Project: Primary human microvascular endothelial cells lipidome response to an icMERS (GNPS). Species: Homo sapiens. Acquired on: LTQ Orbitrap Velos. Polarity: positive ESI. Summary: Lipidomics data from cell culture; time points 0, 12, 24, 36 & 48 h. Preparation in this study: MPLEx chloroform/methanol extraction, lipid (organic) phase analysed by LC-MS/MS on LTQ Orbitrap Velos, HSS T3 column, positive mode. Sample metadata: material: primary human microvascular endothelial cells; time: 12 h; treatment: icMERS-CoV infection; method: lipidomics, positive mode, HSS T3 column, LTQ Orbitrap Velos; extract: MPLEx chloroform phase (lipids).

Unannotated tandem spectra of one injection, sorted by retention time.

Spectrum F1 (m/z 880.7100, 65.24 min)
       m/z  intensité
  184.0518        100
  185.0597          5
  227.2204          2
  255.2581          2
  283.2413          2
  592.6272          3
  739.7291         23
  862.9396          4

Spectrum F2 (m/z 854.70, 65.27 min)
       m/z  intensité
  184.0374        100
  669.7309          2
  713.6628         88
  836.7996          4

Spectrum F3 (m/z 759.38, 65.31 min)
       m/z  intensité
  118.9261          5
  141.1567          4
  154.8138          4
  184.0731         63
  185.0760          9
  250.1590          5
  263.9149          6
  318.1286          4
  341.0190          5
  402.8300          5
  547.5554          6
  582.9229          5
  622.8483          6
  759.3851        100

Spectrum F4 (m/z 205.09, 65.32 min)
       m/z  intensité
  107.0256         80
  135.1173        100
  159.9476         82
  183.7953         75

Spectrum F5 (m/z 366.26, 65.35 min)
       m/z  intensité
  137.0541          6
  168.0751         10
  178.1588          6
  212.1518          9
  251.0107          8
  282.3018          8
  292.3253         18
  305.8552          6
  320.2050         11
  324.3788          9
  331.3838         29
  348.3149        100
  349.3268         71
  350.2708         11

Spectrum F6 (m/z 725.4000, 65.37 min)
       m/z  intensité
  333.3649         24
  340.1770         20
  351.3961         91
  364.3292         20
  365.2938         14
  459.3483          8
  515.2966         10
  539.4572          9
  613.4711          7
  651.6623         10
  669.6153        100
  706.7230         14
  707.6956         74
  708.4690         58

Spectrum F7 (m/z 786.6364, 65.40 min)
       m/z  intensité
   95.0850          5
   97.1007          3
  109.1008          3
  123.1165          2
  184.0730         48
  257.2472          5
  294.3147          6
  313.2732        100
  321.3141          3
  376.3930          7
  392.2917         12
  395.3510         74
  423.3823         12
  474.3698         18

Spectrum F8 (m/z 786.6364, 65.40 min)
       m/z  intensité
  184.1105          3
  313.3159         10
  364.3088          8
  392.3286         59
  395.3868         19
  423.4442          4
  474.4399        100
  645.6941          5
  768.7883         20

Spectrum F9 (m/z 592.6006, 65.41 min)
       m/z  intensité
   95.0851         27
   97.1007         14
  104.1068         13
  109.1009         20
  123.1164         20
  237.2192         12
  265.2514         28
  281.2457         24
  293.2828         12
  295.3009         14
  309.2775         20
  337.3089         14
  564.6056        100
  574.5922         44

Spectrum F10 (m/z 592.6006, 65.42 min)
       m/z  intensité
  267.2166          2
  281.3121          2
  309.3307          2
  354.3400          2
  534.6340          3
  536.5971          4
  556.6597          4
  557.6041          5
  560.5656          3
  564.6675         17
  565.6246          2
  574.5936         34
  575.5723        100

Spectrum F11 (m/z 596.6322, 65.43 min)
       m/z  intensité
  300.3363         19
  340.2465         18
  356.4383         15
  561.6096         17
  577.7041         18
  578.6546        100
  579.5929         62

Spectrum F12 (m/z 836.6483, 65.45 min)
       m/z  intensité
   93.0693         12
   95.0849         11
  107.0851         11
  121.1007         14
  135.1165         11
  184.0728         77
  205.1945         14
  271.2411         17
  363.2884        100
  376.3923         23
  389.3038         47
  391.3190          9
  448.3530          9
  474.3692         42

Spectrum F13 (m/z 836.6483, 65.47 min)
       m/z  intensité
  363.3179         13
  389.3598          6
  420.3740          2
  446.3851          4
  448.4021         22
  474.4083        100
  651.6092          7
  695.6946          6
  818.7970         17

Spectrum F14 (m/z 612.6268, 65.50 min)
       m/z  intensité
  155.1763         12
  191.1430          9
  262.2606        100
  356.2328          9
  357.1428         11
  368.4212          9
  505.5525          8
  529.6883         15
  547.5663         11
  559.6323          9
  577.6931         16
  593.8109          9
  594.6363         37
  595.5988         18

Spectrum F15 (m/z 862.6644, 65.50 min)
       m/z  intensité
   91.0537          4
   93.0693          4
   95.0850          5
  105.0694          3
  107.0850          3
  109.1008          3
  119.0851          3
  121.1007          6
  135.1165          3
  184.0729          6
  311.2934          5
  376.3926         14
  389.3039        100
  474.3693         22

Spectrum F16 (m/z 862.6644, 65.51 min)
       m/z  intensité
  389.3289         21
  472.4312          2
  474.4197        100
  500.4496          2
  721.7454          5
  844.7799         13

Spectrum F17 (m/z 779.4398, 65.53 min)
       m/z  intensité
  184.1085          5
  340.0193         11
  392.3270          5
  405.4057          9
  594.3425          5
  636.3301          6
  650.2401          5
  654.7850          6
  664.3879          5
  723.5826          6
  744.0298          5
  744.6511         16
  760.8104         10
  762.3075        100

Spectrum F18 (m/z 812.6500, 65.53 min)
       m/z  intensité
  184.0730         80
  207.9978          6
  313.2732          4
  339.2885        100
  340.2918         21
  367.3200          8
  376.3929          5
  390.2759          3
  395.3510          8
  421.3670          6
  423.3822         13
  424.3861          4
  474.3697         20
  475.3726          5

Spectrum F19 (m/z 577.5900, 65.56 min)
       m/z  intensité
   95.0850         76
   97.1006         54
  107.0849         23
  109.1007        100
  111.1164         40
  121.1007         44
  123.1164         79
  135.1165         30
  137.1322         39
  149.1320         38
  151.1477         34
  163.1477         21
  324.3253         20
  559.5822         22

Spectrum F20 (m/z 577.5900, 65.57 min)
       m/z  intensité
  123.0707          3
  137.1219          4
  151.1668          3
  265.2325          3
  451.4840          3
  501.5368          3
  517.6718          3
  519.5616          6
  535.5652          6
  536.6170          4
  541.5974         18
  558.6925         10
  559.5855        100
  560.5624          7

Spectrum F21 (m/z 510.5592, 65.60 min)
       m/z  intensité
  254.2891        100
  314.3600         70
  356.4041         73

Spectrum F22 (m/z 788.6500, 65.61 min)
       m/z  intensité
  184.0730        100
  185.0765          4
  313.2733         13
  314.2764         16
  315.2793          7
  393.2955          2
  395.3512          8
  396.3546         15
  397.3578         11
  424.3853          2
  475.3726          3
  476.3763          2
  647.6320         18
  648.6372          3

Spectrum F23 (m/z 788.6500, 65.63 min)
       m/z  intensité
  184.0442         12
  392.2776         12
  393.3396         17
  394.3257          8
  395.3814          3
  396.3928          6
  397.3903          3
  474.4367         11
  475.3890         22
  476.3748         17
  603.5470          7
  647.6703        100
  769.7584          3
  770.7138         13

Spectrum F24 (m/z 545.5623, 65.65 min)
       m/z  intensité
  121.0789          4
  123.1013          8
  137.1629          4
  167.1525         14
  177.1981          6
  191.1949         15
  193.1915          4
  205.2367          4
  233.2929          7
  487.5802          8
  489.5644          4
  501.5627          4
  527.5959        100
  528.5402         35

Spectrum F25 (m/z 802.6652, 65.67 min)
       m/z  intensité
  184.0519        100
  617.6940          8
  661.6418         50
  742.9570          3
  783.7609          8
  784.7924         16
  785.7210          3

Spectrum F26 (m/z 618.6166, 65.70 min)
       m/z  intensité
  250.3057         10
  264.2985         62
  282.3199          6
  354.4402          4
  588.6768         16
  599.9479          7
  600.7133        100

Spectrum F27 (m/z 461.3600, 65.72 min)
       m/z  intensité
   83.0695          6
  113.1354          9
  141.0865         82
  149.0858         13
  155.1156         65
  167.0761          3
  289.0658        100
  303.1235         88
  307.1712         32
  321.1667         34
  405.4900          6
  417.3581          3
  443.3922         27
  444.4744          5

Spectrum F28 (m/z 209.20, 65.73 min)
       m/z  intensité
  139.1595          8
  149.0048        100
  167.0167         58
  173.1596          3
  191.0532         97

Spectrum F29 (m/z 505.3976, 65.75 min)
       m/z  intensité
  123.1305         12
  137.1695         14
  165.2114          9
  207.1996          6
  264.3188          8
  307.3513          6
  337.3902          8
  365.4471          6
  393.4776          6
  407.4798          7
  435.4985          5
  469.5739          9
  487.4872        100
  488.5479         13

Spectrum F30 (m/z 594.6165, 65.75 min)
       m/z  intensité
   98.0958          3
  252.2679          3
  267.2674          5
  270.2784         10
  280.2990          4
  284.2941         11
  294.3144          3
  295.2993          4
  298.3094         15
  312.3254         12
  326.3412         10
  340.3566          7
  576.6062         66
  594.6155        100

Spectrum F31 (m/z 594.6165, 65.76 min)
       m/z  intensité
  267.3177          4
  270.2656         11
  284.2718          8
  295.2760          4
  298.3021         19
  310.2903          4
  312.3215         10
  326.3325         19
  340.3619          8
  354.3794          4
  559.5721          8
  576.6529        100
  577.5724         38

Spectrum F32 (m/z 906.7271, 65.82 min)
       m/z  intensité
  184.0096        100
  569.6210          4
  577.5290          5
  592.5140          9
  605.5321          3
  615.6202          5
  723.7442          5
  765.7269         18
  846.7994          4
  847.6554          8
  853.8272          3
  871.8070         18
  888.8778         11
  889.8332          5

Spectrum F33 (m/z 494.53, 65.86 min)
       m/z  intensité
  439.2674        100
  476.4904         65

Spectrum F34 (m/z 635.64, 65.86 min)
       m/z  intensité
   95.0845         49
   97.1008        100
  109.1006         51
  111.1163         73
  123.1167         67
  137.1328         42
  291.7647         32
  295.2920         38
  313.1823         32
  376.0266         34
  451.7020         34
  589.6332         32
  603.5864         35
  617.6530         56

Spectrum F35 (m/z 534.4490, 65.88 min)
       m/z  intensité
  268.2968         12
  284.2885         47
  408.4108          7
  446.4055          5
  450.4457         13
  464.5433          6
  476.5681         11
  492.5870          7
  498.6526         10
  499.5099          8
  504.7044          6
  515.5875          6
  516.5805        100
  517.5334         25

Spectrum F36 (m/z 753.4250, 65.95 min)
       m/z  intensité
  339.9712         20
  361.3080         30
  379.3428        100
  392.2706          3
  696.6983          3
  697.5682          4
  734.3358          4
  735.7015         16
  736.3970         32

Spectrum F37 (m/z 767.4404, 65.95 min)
       m/z  intensité
  339.9877         19
  375.3771         39
  392.4346          5
  393.3568        100
  493.4875          2
  711.6677          5
  749.0237          7
  750.2278         45

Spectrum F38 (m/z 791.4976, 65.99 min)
       m/z  intensité
  184.1468          6
  321.9839         22
  323.0663          5
  417.4694         22
  418.4821         51
  435.4929         49
  436.4716        100
  493.4618          7
  606.7009          6
  607.6216         32
  651.7498         13
  774.0537          8
  774.9286         17
  775.5956         23

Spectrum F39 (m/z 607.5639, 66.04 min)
       m/z  intensité
  137.1203         10
  151.1302          8
  165.1498          5
  179.1961          4
  193.2125          4
  249.2591         23
  267.2488        100
  323.3091          5
  325.3303          5
  341.3773          3
  551.3004         14
  588.6667          8
  589.6145         14
  590.6607          5

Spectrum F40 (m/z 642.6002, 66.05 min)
       m/z  intensité
  341.2871         90
  369.3653          6
  372.3579         14
  426.3660          8
  428.4159         24
  510.6158         24
  511.6804         67
  579.6785         20
  584.5654          8
  586.5242         22
  607.6323         77
  608.7325          9
  624.6933        100
  625.6401         26

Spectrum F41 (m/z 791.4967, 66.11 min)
       m/z  intensité
  322.0072         19
  416.8553          3
  435.4473        100
  436.0883          3
  605.7531          4
  606.6262         35
  649.7944          3
  650.7850          2
  773.0955          4
  774.3467         23

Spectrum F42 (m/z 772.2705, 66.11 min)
       m/z  intensité
  147.0652         14
  149.0444         43
  167.0550          4
  184.0729         12
  207.0318         21
  209.0110          4
  221.0837        100
  225.0423         53
  239.0943         30
  281.0503         38
  295.1021         20
  299.0609         26
  355.0689         10
  369.1204          8

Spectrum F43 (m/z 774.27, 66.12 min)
       m/z  intensité
  147.0653         16
  149.0445         50
  184.0729         64
  207.0319         21
  221.0838        100
  222.0841         25
  223.0805         25
  225.0425         52
  226.0425         14
  239.0943         30
  281.0503         34
  283.0475         17
  295.1023         20
  299.0611         22

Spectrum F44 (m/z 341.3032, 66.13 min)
       m/z  intensité
   81.0970         25
   83.0713         16
   85.1066          9
   95.0983         35
   97.1118         32
  109.1063         27
  111.1325         18
  123.1289         22
  137.1529         14
  151.1578          9
  249.2737         13
  267.2768         48
  285.2959        100
  323.2805          5

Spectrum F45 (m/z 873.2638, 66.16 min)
       m/z  intensité
  184.0067        100
  184.9578          7
  599.6484          8
  687.1206          5
  687.7482         24
  688.7127         50
  813.0463          7
  813.9000          9
  814.8734          7
  816.0400          6
  829.7670          5
  838.0123          5
  854.8894         32
  855.8875         28

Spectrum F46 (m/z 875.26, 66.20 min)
       m/z  intensité
  184.0633         49
  449.9690         11
  488.4154         10
  601.6058         37
  689.7024         26
  690.6746        100
  814.7424         14
  815.8906         28
  816.7049         14
  829.8541         13
  839.9230         14
  856.8823         56
  857.8213         75
  866.1491         14

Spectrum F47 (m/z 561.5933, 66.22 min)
       m/z  intensité
  123.1450          6
  165.1832          8
  193.1903          5
  267.2062          5
  309.3123          6
  435.4874          8
  477.5766         12
  503.5174         24
  505.5727          5
  519.6342          8
  525.5156          9
  542.6440          4
  543.5694        100
  544.5574          9

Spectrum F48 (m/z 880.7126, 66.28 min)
       m/z  intensité
  184.0525        100
  510.6158         21
  551.6304          4
  592.5732          4
  597.6206          6
  598.5799          3
  607.6174          6
  739.7372         88
  820.7200         11
  821.7399         10
  845.9290          3
  861.9294          5
  862.9166          8
  863.8309          5

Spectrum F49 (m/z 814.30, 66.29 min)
       m/z  intensité
  184.0614         23
  339.3200          2
  392.2607          3
  393.2885          3
  421.3151          3
  474.3953         15
  475.3801         18
  476.3851          4
  502.4658          3
  503.4404          4
  629.5937         24
  673.6526        100
  795.7481         17
  796.8181          8

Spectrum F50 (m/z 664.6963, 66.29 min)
       m/z  intensité
  281.2475          7
  284.2939          7
  309.2774         78
  337.3090         46
  352.3937         11
  439.1997         10
  440.2050         14
  495.2639         41
  496.2673        100
  551.3271         19
  552.3304         75
  608.3926         25
  646.6407         27
  664.6915         79

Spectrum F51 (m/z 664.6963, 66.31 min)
       m/z  intensité
  309.2882         12
  337.2965          8
  551.3174          4
  552.3434         12
  607.3766         15
  608.4220        100
  609.3894          3
  628.6577          3
  629.5668          8
  646.6772         55
  647.6195         17

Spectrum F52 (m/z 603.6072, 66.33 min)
       m/z  intensité
  379.3749          8
  393.3835          9
  407.4382          8
  421.4276          9
  435.3947         11
  449.4144         10
  463.4406         10
  477.5000         11
  491.5018          8
  505.4988          9
  519.5503         13
  567.6154         10
  585.5901        100
  603.6136         52

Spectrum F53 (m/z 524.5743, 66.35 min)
       m/z  intensité
  272.3026          3
  300.3539         10
  356.3582          5
  370.3885         20
  506.5960         48
  507.5777        100

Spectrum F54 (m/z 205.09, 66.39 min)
       m/z  intensité
  118.9454        100
  135.8706         95
  144.0711         85

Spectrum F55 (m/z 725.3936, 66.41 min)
       m/z  intensité
  333.3557         20
  340.0162         20
  351.4361        100
  364.2950         13
  365.2860         13
  594.7261          7
  651.6003          5
  667.7675         10
  668.6796          8
  669.6899         31
  697.7367          5
  706.8359         16
  707.7737         46
  708.4483         56

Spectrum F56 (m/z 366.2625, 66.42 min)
       m/z  intensité
  123.1435          8
  152.9731          9
  268.2831         10
  279.1803          7
  296.3507         10
  306.2760         20
  307.3551          8
  311.2383         14
  321.3975         10
  322.3144         26
  331.3629         19
  338.3878         15
  348.3395        100
  349.3269         63

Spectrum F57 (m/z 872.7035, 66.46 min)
       m/z  intensité
  184.0612        100
  634.4645          4
  687.6794         87
  812.9258          2
  814.9129          2
  837.1135          2
  853.9919          6
  854.8738         13
  855.6695          3

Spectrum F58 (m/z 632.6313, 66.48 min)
       m/z  intensité
  264.2792         75
  282.2980          7
  368.4328          6
  602.6503         16
  614.6609        100

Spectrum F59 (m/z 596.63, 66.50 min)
       m/z  intensité
  173.0994         14
  201.0921         52
  240.2301         10
  267.2675         11
  268.2598         26
  295.2660         12
  296.3136         31
  297.3253         12
  324.3538         24
  521.6249         12
  543.5491         10
  561.6597         33
  578.6614         47
  579.5767        100

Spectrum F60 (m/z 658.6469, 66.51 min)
       m/z  intensité
  264.2474         56
  282.2576          5
  292.2988          4
  394.4608          3
  436.4290          2
  628.6847         15
  640.6391        100
  641.3182          4

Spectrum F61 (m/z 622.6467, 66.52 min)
       m/z  intensité
   95.0850          3
  109.1008          3
  267.2675         28
  296.3305          8
  300.3255          4
  310.3096         12
  323.3301         47
  338.3417          3
  352.3928          8
  356.3876          4
  366.3723          7
  593.6407          7
  604.6381         12
  622.6477        100

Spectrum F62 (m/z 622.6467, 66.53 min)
       m/z  intensité
  267.2774         41
  295.3046          5
  300.3256          9
  310.3502         26
  323.3633        100
  328.3611          9
  338.3906         13
  352.3914          4
  356.3981         12
  587.6276          6
  593.6814          8
  603.6641          4
  604.6946         59
  605.6666         15

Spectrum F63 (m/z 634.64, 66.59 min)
       m/z  intensité
  265.3148         44
  266.2764         14
  268.3341          2
  282.3276          4
  283.3105          5
  369.4202          3
  603.8162          4
  604.7212         16
  614.7925          2
  615.9749         26
  616.7144        100
  617.5264          3

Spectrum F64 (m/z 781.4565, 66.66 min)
       m/z  intensité
  339.9844         17
  389.4305         38
  407.4009        100
  763.8609         13
  764.4903         17

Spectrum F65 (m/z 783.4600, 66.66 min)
       m/z  intensité
  339.9518         17
  341.0181          9
  342.0335         16
  389.3836         42
  390.4379         29
  391.4280         39
  392.3895          5
  407.4327        100
  408.4315         73
  409.4442         84
  726.6568          5
  764.7824         10
  765.6661         41
  766.4802         52

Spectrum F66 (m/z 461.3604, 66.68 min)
       m/z  intensité
   83.0281          6
   85.0949         46
   99.1057         52
  113.0872          8
  141.1284         84
  148.9838         15
  155.1015         67
  289.0623        100
  302.3540          7
  303.1790         92
  307.1496         38
  321.1956         30
  405.4324          4
  443.3536         28

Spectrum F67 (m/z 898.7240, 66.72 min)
       m/z  intensité
  184.0201        100
  504.4278          3
  615.5358          3
  616.4949          4
  618.5064          3
  634.5286          4
  713.7928         28
  835.8693          3
  838.8112          5
  839.8285          3
  862.9704          4
  879.9578         12
  880.8979         20
  881.7828          7

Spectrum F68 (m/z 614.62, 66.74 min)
       m/z  intensité
  264.3034        100
  368.3697          8
  596.6426          3
  597.5547          5

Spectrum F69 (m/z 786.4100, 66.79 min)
       m/z  intensité
  184.0761         99
  390.4254         18
  392.3553         73
  395.4886         18
  407.6693         11
  408.6656         24
  409.4743         30
  448.3459         17
  474.3913         97
  645.8342         17
  699.7083         21
  767.9121         54
  768.7518        100
  769.6203         16

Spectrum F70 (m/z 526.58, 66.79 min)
       m/z  intensité
  268.2995         25
  269.3030         33
  270.3062          6
  272.2945          3
  273.2975          3
  296.3307         22
  297.3341         35
  298.3373          7
  300.3256          3
  301.3286          4
  353.3971          1
  507.5686         21
  508.5717         12
  526.5822        100

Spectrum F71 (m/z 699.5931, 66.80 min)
       m/z  intensité
  269.2788          5
  357.2735         51
  375.2580         16
  385.4381          3
  429.3020        100
  430.0133          3
  447.3012          2
  681.5642         51

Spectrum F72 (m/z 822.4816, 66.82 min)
       m/z  intensité
  184.1216         88
  467.4493         43
  495.4149         80
  521.5052         50
  523.5347         34
  549.6003         81
  577.5156         53
  605.6960        100
  633.7123         27
  762.8505         20
  765.1156         17
  803.8445         22
  804.9380         65
  805.7537         44

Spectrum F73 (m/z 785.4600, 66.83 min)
       m/z  intensité
  184.0585         13
  342.0228         20
  343.0554         13
  390.4521         18
  391.4772         49
  408.4528         31
  409.4182        100
  410.4457         13
  411.3673         14
  558.6387          9
  644.3710          8
  725.5015          5
  767.6574         54
  768.4891         48

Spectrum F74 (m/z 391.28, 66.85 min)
       m/z  intensité
  113.1014         31
  148.9953        100
  167.0136         19
  261.2249         14
  279.1461         91
  373.3836          5

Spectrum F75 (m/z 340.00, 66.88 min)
       m/z  intensité
   91.0081          2
  104.0159          3
  105.0238          2
  121.0188          3
  124.0223          2
  130.9910         33
  168.9877          2
  196.9827          9
  216.9885          2
  218.9846          5
  230.0203          2
  263.0103          2
  276.0420         40
  340.0039        100

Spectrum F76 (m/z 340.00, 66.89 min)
       m/z  intensité
  104.0481         21
  124.0611          4
  131.1150          7
  150.0991          3
  168.9496          3
  197.0900          3
  218.9809         21
  263.1720         21
  276.0445        100
  280.2645          4
  282.1805          3
  305.2796          2
  321.1710          3
  322.2800         23

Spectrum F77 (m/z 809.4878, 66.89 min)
       m/z  intensité
  109.1002          5
  121.1009          4
  123.1172          3
  124.9994          5
  184.0729        100
  185.0764         11
  186.0778          3
  320.8366          3
  363.1708          9
  375.1715          7
  578.9662          3
  689.1723          3
  697.5297          5
  709.1193          2

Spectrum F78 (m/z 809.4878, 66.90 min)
       m/z  intensité
  184.1357         57
  363.1593         16
  419.2365         22
  475.3066         17
  667.7433         43
  668.7006         63
  697.5555         16
  750.7405         14
  751.7816         14
  752.7813         26
  753.6349        100
  790.9160         34
  791.8276         76
  792.6331         43

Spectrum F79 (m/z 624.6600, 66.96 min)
       m/z  intensité
  267.3369         39
  268.3371         32
  300.3710        100
  589.7147         13
  605.7341         29
  606.7385         68
  607.7062         28

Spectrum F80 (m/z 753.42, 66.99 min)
       m/z  intensité
  339.9637         19
  361.4357         38
  364.2963         10
  365.2901          6
  379.3477        100
  390.2909          8
  392.3360         20
  393.3647         11
  695.8707          5
  696.6597         32
  697.7160         27
  734.7661         17
  735.7744         39
  736.4677         33

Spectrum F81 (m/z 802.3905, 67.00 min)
       m/z  intensité
  184.0568        100
  488.4905          4
  489.4763          8
  500.3676          4
  517.4073          5
  617.6034          9
  647.7280          6
  660.7457          5
  661.7023         83
  741.7289          5
  743.8133          4
  765.7970          4
  783.8050         46
  784.8032         34

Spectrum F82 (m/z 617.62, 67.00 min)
       m/z  intensité
   95.0850         66
   97.1007         39
  109.1008        100
  111.1164         38
  113.0593         78
  123.0801         27
  123.1165         93
  127.0750         26
  137.0958         35
  137.1322         70
  151.1478         54
  155.1065         35
  165.1634         31
  179.1428         26

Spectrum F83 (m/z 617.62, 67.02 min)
       m/z  intensité
  281.1988         12
  309.2638         10
  323.2690         12
  337.2956         11
  351.3047         13
  365.3028         13
  379.3312         10
  393.4160         13
  407.3782         13
  435.3539         11
  449.4680         10
  477.4718         10
  491.4573         11
  599.6306        100

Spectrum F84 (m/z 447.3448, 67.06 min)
       m/z  intensité
   85.1194         22
   99.0917         19
  141.1084         80
  149.0442          5
  289.0700        100
  307.2043         29

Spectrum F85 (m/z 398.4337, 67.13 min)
       m/z  intensité
  296.3304          2
  310.3461         64
  311.3539          7
  312.3617          5
  328.3564         48
  338.3770          8
  354.4091          3
  356.3858          1
  398.4344        100

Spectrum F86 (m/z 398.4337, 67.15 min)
       m/z  intensité
  310.3646        100
  311.3290         69
  312.3543          6
  328.3547         59
  328.9804          2
  338.4153         12
  380.4054          4

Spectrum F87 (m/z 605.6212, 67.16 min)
       m/z  intensité
   95.0850         56
   97.1007         43
  107.0851         18
  109.1008        100
  111.1164         39
  121.1008         33
  123.1165         56
  125.0957         23
  125.1321         18
  135.1166         27
  137.1321         27
  149.1321         48
  265.2520         23
  587.6112         17

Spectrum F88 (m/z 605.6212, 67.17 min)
       m/z  intensité
  149.1407          6
  151.1301          5
  191.1823          9
  265.2646         14
  321.3750          7
  529.5947          6
  531.6585          6
  547.5339         13
  555.6070          4
  563.6267          5
  569.6133         44
  586.8152         10
  587.6390        100
  588.7059         11

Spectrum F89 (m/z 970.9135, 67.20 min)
       m/z  intensité
  355.1763          9
  467.3333         22
  547.6506         13
  575.5441         13
  687.6608          8
  814.6880          7
  829.9860          9
  910.7828         15
  911.7151          9
  912.8488         17
  935.8228          7
  952.9354         63
  962.1571          7
  970.9225        100

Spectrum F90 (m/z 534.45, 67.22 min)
       m/z  intensité
  268.3008         10
  280.3266         10
  294.3304         13
  307.3789          7
  476.3913          6
  478.4904          8
  498.8181         10
  504.6627         38
  506.6772         12
  515.7464         12
  516.5740        100
  517.5221         23

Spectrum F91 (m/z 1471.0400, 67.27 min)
       m/z  intensité
  867.6587         33
  870.6223         41
  878.4318         46
  880.6604         46
  896.4606         25
  921.1085         28
 1085.7450         28
 1105.3046         32
 1194.8286         33
 1408.5300         64
 1409.5289         25
 1412.1815         43
 1434.9801         33
 1452.8951        100
